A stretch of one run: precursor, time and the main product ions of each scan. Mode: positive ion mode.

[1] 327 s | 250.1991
mz,intensity
109.105,51
111.150,83
111.940,55
135.049,51
136.058,100
137.004,77
184.907,74
211.987,89
232.929,17
248.160,81

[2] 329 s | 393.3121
mz,intensity
215.167,21
263.141,23
275.135,100
279.225,88
372.247,58
386.171,83

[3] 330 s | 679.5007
mz,intensity
198.916,49
226.944,34
312.297,52
330.788,49
362.930,39
365.139,59
380.896,51
416.870,56
475.010,46
524.785,44
563.362,59
564.146,56
564.845,48
571.354,100
588.251,10
595.170,38
602.339,56
619.833,64
677.494,34

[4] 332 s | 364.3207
mz,intensity
135.014,52
158.964,43
226.956,56
235.137,64
296.913,75
324.990,100

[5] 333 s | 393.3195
mz,intensity
185.817,57
252.917,38
272.844,100
281.169,38
325.058,21

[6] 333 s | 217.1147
mz,intensity
96.002,12
160.075,98
186.930,29
215.070,100
215.100,81

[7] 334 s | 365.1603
mz,intensity
108.975,8
226.960,46
227.950,70
251.076,44
279.125,83
301.181,36
322.906,100
363.181,63
363.249,81

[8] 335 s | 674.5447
mz,intensity
233.171,72
277.102,58
293.080,51
294.863,72
305.248,100
331.212,68
344.955,56
366.216,49
385.706,74
395.162,63
404.957,81
408.234,56
469.194,51
470.901,61
489.869,58
547.332,70
583.803,84
591.464,68
612.783,86
635.892,100
672.385,49
672.962,56

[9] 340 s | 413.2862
mz,intensity
140.960,92
162.942,65
167.101,66
276.934,54
278.103,92
281.170,48
344.133,46
347.083,57
367.154,86
371.155,49
388.968,58
410.319,40
410.750,92
411.222,100
411.322,68
411.363,42

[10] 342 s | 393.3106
mz,intensity
101.063,44
128.950,42
135.056,45
149.026,100
167.040,45
171.061,43
180.990,40
210.158,60
227.128,42
245.112,47
249.142,77
271.132,42
325.207,64
329.172,53
347.209,46
359.280,41
373.210,42
379.327,41
384.193,43
390.346,46
391.154,42
391.250,77

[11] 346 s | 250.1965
mz,intensity
196.938,100
205.082,75
215.774,73
230.011,85

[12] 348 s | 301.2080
mz,intensity
125.134,89
134.061,9
143.122,100
175.143,71
231.126,55
232.095,71
264.233,41
286.279,71
293.094,71
299.159,50
299.198,84

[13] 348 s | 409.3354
mz,intensity
107.969,68
122.950,61
137.170,49
144.931,71
324.220,66
402.228,100
407.206,47

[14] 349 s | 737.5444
mz,intensity
226.954,57
307.159,64
343.192,84
362.927,100
377.157,58
431.161,88
431.917,68
463.289,59
474.201,55
484.894,91
485.310,74
487.319,65
561.043,58
575.137,65
578.271,77
612.685,65
634.816,91
643.651,55
657.894,61
666.441,55
668.800,54
672.979,59

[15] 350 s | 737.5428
mz,intensity
226.958,95
250.872,91
270.984,100
301.147,58
305.926,48
319.182,75
323.257,54
365.151,48
433.870,68
440.867,78
454.782,72
506.857,60
516.870,58
536.894,63
551.841,77
564.161,51
579.443,62
671.431,58
687.921,75
700.709,69
722.655,60
735.484,74

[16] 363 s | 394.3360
mz,intensity
150.023,69
189.145,100
199.877,20
313.222,59
354.283,51
357.137,61
364.805,10
377.844,12
392.253,96

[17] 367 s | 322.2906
mz,intensity
150.838,34
189.047,66
193.105,32
236.057,65
238.726,75
249.182,62
262.934,65
265.250,58
270.925,68
274.143,48
284.343,35
289.861,8
294.245,57
304.726,82
307.172,60
320.222,100
320.267,42

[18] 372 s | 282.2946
mz,intensity
103.070,90
131.048,86
140.951,80
148.943,65
150.135,100
246.218,86
257.062,57
263.196,59
265.248,88
266.251,41
266.274,31
280.090,63
280.195,96

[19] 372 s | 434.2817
mz,intensity
277.168,51
309.221,6
314.199,53
322.271,87
327.224,36
354.227,54
364.977,52
365.121,28
366.144,47
367.218,51
369.153,31
375.177,28
409.227,35
414.171,52
431.248,100

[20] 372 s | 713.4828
mz,intensity
170.087,68
199.105,58
226.951,79
254.946,50
287.151,52
293.015,71
315.179,62
322.264,62
370.220,100
391.191,50
393.298,48
414.876,79
458.106,64
474.911,64
513.128,95
549.186,53
551.067,58
655.356,55
658.935,74
689.733,65
705.821,55
710.389,61

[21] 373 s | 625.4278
mz,intensity
158.960,54
201.074,66
230.924,51
231.108,48
244.129,100
287.145,51
290.922,51
306.870,52
319.929,52
325.202,66
337.099,52
352.911,48
362.174,66
391.193,70
424.896,76
488.884,70
512.228,40
543.774,67
544.911,48
578.452,43
606.458,69
610.698,63

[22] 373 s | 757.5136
mz,intensity
178.160,69
223.941,76
226.173,57
226.942,62
228.954,59
250.239,50
273.133,55
287.168,48
373.138,71
419.218,72
420.886,43
479.230,47
482.147,45
529.930,59
623.152,55
636.440,62
673.794,60
686.873,100
694.788,100
715.349,67
730.752,83
755.455,78

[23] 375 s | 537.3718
mz,intensity
171.071,50
174.076,79
215.091,61
224.906,55
249.148,44
250.182,62
268.961,100
322.271,36
343.222,56
377.655,55
406.303,36
420.951,47
425.210,45
443.834,73
490.830,92
491.376,38
494.998,44
500.301,52
511.004,58
532.318,42
534.533,59
535.287,47

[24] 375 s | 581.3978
mz,intensity
155.064,52
171.076,51
221.921,64
226.948,60
243.123,49
263.119,41
295.209,47
322.274,57
353.195,63
419.369,21
427.263,37
546.923,51
569.147,100
579.807,21

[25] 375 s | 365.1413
mz,intensity
93.084,2
158.963,19
185.804,12
197.061,21
225.181,14
226.949,14
307.993,16
308.017,17
308.041,19
362.242,8
363.170,13
363.231,7
365.137,100

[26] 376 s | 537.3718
mz,intensity
224.936,77
255.165,100
268.322,81
270.974,91
287.165,74
326.832,19
336.143,32
366.761,13
376.211,11
420.220,36
425.222,51
429.300,70
448.859,98
498.500,96
503.612,43
533.852,36
535.448,100

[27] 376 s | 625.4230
mz,intensity
198.076,38
218.077,33
220.932,40
231.135,46
245.934,36
279.102,52
279.189,52
284.867,39
305.995,34
315.176,36
324.291,42
354.841,33
354.901,41
376.859,52
393.294,33
412.909,40
422.871,48
424.906,35
534.868,100
540.883,35
566.805,43
623.015,34

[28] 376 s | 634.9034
mz,intensity
226.951,41
243.939,38
341.143,39
362.920,35
365.136,38
371.158,26
381.266,31
430.917,100
430.946,38
435.156,34
479.326,35
483.288,39
498.896,42
499.064,26
499.193,53
499.527,15
500.171,42
507.131,15
508.682,23
610.309,56
631.932,62
633.387,39

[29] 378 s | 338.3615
mz,intensity
183.132,14
243.057,91
263.093,81
299.169,100
313.205,88
317.167,79
336.223,63
336.256,88

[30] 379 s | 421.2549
mz,intensity
171.136,60
257.059,100
290.193,45
295.086,98
308.901,65
330.883,67
336.694,27
339.198,64
348.879,65
350.892,69
351.302,25
357.145,53
359.204,42
383.253,100
419.185,62
419.234,64
419.275,73
419.670,55

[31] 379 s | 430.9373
mz,intensity
141.958,24
143.060,63
158.962,39
226.950,100
227.074,33
237.082,37
294.942,40
301.209,27
322.274,41
347.064,37
351.130,47
372.171,39
387.870,36
388.889,51
411.229,39
428.258,53
429.164,41
429.313,23

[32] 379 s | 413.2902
mz,intensity
229.216,86
276.933,60
317.202,56
343.133,62
371.159,96
389.167,100
411.350,68
411.395,54

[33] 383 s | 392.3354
mz,intensity
236.158,100
267.743,95
269.317,56
280.230,91
281.140,93
309.877,88
349.190,93
354.283,88
378.309,79
390.224,67
390.302,79

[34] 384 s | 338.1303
mz,intensity
132.988,100
192.939,46
203.090,78
204.951,78
208.098,64
233.111,72
248.869,80
283.175,34
294.888,48
297.184,80
318.004,22
334.068,20
335.964,58
336.219,62

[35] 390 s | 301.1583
mz,intensity
81.914,55
135.051,83
142.165,58
143.890,61
150.057,35
183.138,68
213.923,82
245.074,56
245.096,71
247.243,58
255.181,59
259.156,77
264.909,50
282.275,55
298.358,30
299.108,82
299.184,100
299.342,58

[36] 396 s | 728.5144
mz,intensity
175.030,46
186.846,77
188.839,71
264.909,79
301.209,100
337.099,57
365.140,84
385.152,46
407.949,80
408.857,75
454.838,77
461.206,70
479.239,89
512.786,57
515.361,45
570.861,59
649.675,46
675.127,46
686.258,80
686.357,57
706.651,68
726.575,57

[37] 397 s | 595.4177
mz,intensity
208.087,18
262.097,88
274.008,69
337.114,80
360.027,49
368.200,8
393.987,8
400.909,36
466.931,67
484.855,38
510.195,80
517.209,8
518.382,64
519.936,67
527.200,64
557.308,44
562.863,100
575.128,29
575.256,57
579.678,61
587.433,69
592.743,31

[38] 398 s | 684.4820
mz,intensity
232.131,100
276.923,47
368.217,45
382.923,36
404.913,80
406.821,36
421.661,20
430.909,56
435.193,32
445.209,55
453.151,52
527.237,58
540.532,8
550.278,42
570.282,26
614.276,61
619.107,32
679.486,29
680.632,30
681.919,38
682.475,49

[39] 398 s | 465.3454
mz,intensity
175.030,45
207.081,50
321.165,44
397.987,66
399.166,94
399.210,53
408.170,31
423.153,40
427.275,44
430.282,44
445.268,74
458.165,52
460.190,47
463.173,56
463.263,85
463.291,100
463.353,87
463.507,31

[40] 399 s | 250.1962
mz,intensity
166.149,11
170.004,91
176.927,100
188.178,11
229.123,78

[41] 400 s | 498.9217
mz,intensity
128.131,6
156.146,37
158.961,40
226.949,100
302.886,29
362.859,38
430.051,14
432.794,34
432.868,42
470.241,21
477.442,13
497.200,43
497.235,38

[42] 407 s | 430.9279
mz,intensity
113.855,20
129.052,12
154.977,13
226.951,100
311.293,23
319.178,15
326.329,14
362.920,19
365.136,14
371.174,12
386.954,13
428.168,11
428.197,23
429.249,17
429.326,23

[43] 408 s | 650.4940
mz,intensity
158.965,77
230.933,54
250.176,52
296.828,20
367.230,54
374.207,75
379.924,36
382.985,32
435.193,9
448.788,79
453.105,11
463.233,89
476.873,84
517.264,50
604.931,54
625.319,100
632.107,61
647.153,79
648.393,54

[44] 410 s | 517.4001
mz,intensity
147.865,60
164.152,76
205.071,53
226.952,63
226.987,61
242.918,66
293.162,53
302.889,60
311.016,63
336.956,84
371.852,63
379.927,59
479.264,100
481.654,83
493.013,66
494.657,90
495.485,59
498.496,54
514.291,60
514.417,59
514.981,64
515.356,70

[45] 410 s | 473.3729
mz,intensity
195.009,88
203.845,47
226.948,71
268.964,100
270.981,100
301.209,71
369.260,80
411.165,55
415.467,18
465.813,55
470.328,63
471.096,61
471.308,63
471.761,35

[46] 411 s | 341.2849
mz,intensity
158.972,98
163.073,73
199.043,48
210.077,73
305.161,77
305.248,77
339.143,64
339.246,100

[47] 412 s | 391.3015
mz,intensity
121.026,34
149.026,71
150.028,39
184.091,41
206.240,30
279.169,39
306.249,44
365.862,51
388.199,34
388.285,35
389.195,12
389.395,100

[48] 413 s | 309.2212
mz,intensity
122.014,92
131.082,51
248.872,100
307.214,67
307.252,78

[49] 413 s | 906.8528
mz,intensity
96.987,53
226.950,100
227.956,34
247.922,46
388.888,39
418.977,39
461.363,55
467.201,35
475.262,42
498.837,64
540.786,32
555.914,31
571.141,41
628.874,51
666.918,33
688.369,58
702.864,29
710.828,37
824.394,38
852.691,44
862.255,55
903.983,49

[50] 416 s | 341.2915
mz,intensity
177.920,100
265.261,26
294.985,91
299.164,70
301.135,74
303.224,59
310.695,76
313.207,89
339.094,46
339.175,76
339.285,74

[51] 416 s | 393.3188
mz,intensity
145.108,39
149.024,38
201.940,33
255.072,29
312.222,26
339.904,5
348.280,21
391.146,12
391.212,100
391.299,26

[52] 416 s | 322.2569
mz,intensity
168.915,28
218.932,91
242.948,83
275.141,93
299.887,100
318.197,48
320.248,89

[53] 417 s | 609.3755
mz,intensity
259.913,25
266.805,54
270.976,80
295.118,80
309.200,56
309.847,17
370.061,58
404.918,75
477.166,46
483.775,71
488.850,63
524.857,47
527.188,20
533.220,95
541.825,100
542.918,36
561.346,51
576.389,59
606.901,85
607.357,76

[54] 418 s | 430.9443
mz,intensity
156.994,22
158.961,27
226.953,100
316.263,25
343.146,35
370.314,14
372.238,17
385.052,25
393.324,18
409.305,33
429.125,25
429.321,25

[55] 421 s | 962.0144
mz,intensity
158.961,9
282.986,9
284.027,11
294.937,8
332.940,11
372.940,9
422.333,8
556.831,9
593.113,9
688.821,10
752.785,10
821.071,10
822.125,9
858.285,10
861.253,13
865.192,10
895.930,11
905.883,11
918.962,9
920.899,10
953.893,9
959.964,100

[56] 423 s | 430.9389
mz,intensity
203.106,14
223.904,26
226.951,100
294.942,42
312.099,43
312.321,46
316.178,31
428.339,58
429.249,40
429.317,43

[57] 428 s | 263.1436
mz,intensity
122.157,11
135.048,37
233.241,41
242.870,43
261.101,36
261.127,88
261.162,100
261.185,52

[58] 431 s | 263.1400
mz,intensity
180.987,62
217.163,62
239.916,38
248.037,29
251.166,67
261.123,100

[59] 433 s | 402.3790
mz,intensity
93.936,5
283.330,25
291.250,16
309.164,32
337.191,27
339.874,26
399.195,27
399.311,29
400.216,21
400.307,100
400.356,12

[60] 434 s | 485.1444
mz,intensity
107.964,57
193.989,64
226.976,76
242.925,79
258.254,60
288.918,69
308.804,64
338.134,93
343.816,95
347.084,90
367.841,86
399.278,55
418.881,55
421.425,69
421.695,71
441.131,72
450.252,83
450.497,79
464.523,62
477.147,86
482.830,100
483.280,78

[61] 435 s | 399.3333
mz,intensity
274.007,95
299.157,98
395.943,100
397.341,84

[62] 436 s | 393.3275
mz,intensity
216.135,18
223.020,44
240.094,18
295.231,45
297.333,76
353.282,80
391.232,100
391.365,64

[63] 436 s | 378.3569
mz,intensity
135.099,85
174.947,85
177.101,77
177.138,75
193.123,67
195.121,19
200.039,79
213.117,65
242.929,100
318.278,69
330.877,65
334.280,56
337.155,79
355.053,79
359.165,85
374.236,79
376.201,90
376.316,69
376.726,29
376.814,67

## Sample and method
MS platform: maXis
Method: maXis qTOF
Run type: blank
Data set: ref Personal care products Shaving Cream Avene
Repository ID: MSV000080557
